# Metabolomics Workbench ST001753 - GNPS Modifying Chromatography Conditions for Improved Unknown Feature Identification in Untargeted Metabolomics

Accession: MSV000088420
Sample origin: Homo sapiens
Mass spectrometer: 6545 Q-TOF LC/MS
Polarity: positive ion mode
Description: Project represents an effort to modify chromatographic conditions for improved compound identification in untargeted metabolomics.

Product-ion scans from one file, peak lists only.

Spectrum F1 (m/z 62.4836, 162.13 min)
strong (>30%): 44.017 45.015
medium (5-30%): 55.718
weak (<5%): 45.036

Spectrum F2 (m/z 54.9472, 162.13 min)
strong (>30%): 40.031 53.038
medium (5-30%): 53.059

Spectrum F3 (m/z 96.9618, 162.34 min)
strong (>30%): 55.945 56.943

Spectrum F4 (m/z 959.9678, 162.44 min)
strong (>30%): 959.964
medium (5-30%): 878.152

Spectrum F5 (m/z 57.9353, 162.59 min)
strong (>30%): 57.935
medium (5-30%): 42.034 43.043

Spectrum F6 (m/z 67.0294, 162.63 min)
strong (>30%): 40.018 46.509
medium (5-30%): 65.036

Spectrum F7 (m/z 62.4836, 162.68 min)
strong (>30%): 44.013 45.017
medium (5-30%): 55.936

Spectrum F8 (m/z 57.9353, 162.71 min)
strong (>30%): 57.935
medium (5-30%): 43.042 43.952 55.935
weak (<5%): 41.027 41.038 42.035 43.063 56.050

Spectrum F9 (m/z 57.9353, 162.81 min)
strong (>30%): 57.935
medium (5-30%): 43.042
weak (<5%): 44.050 55.934

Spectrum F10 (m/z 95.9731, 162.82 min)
strong (>30%): 54.947 58.064
medium (5-30%): 68.048 78.033

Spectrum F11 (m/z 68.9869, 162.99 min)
strong (>30%): 40.019 41.039 42.035
medium (5-30%): 41.002 49.989 52.941 53.938 55.934
weak (<5%): 42.062

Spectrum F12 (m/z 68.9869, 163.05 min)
strong (>30%): 41.039
medium (5-30%): 65.965
weak (<5%): 42.465
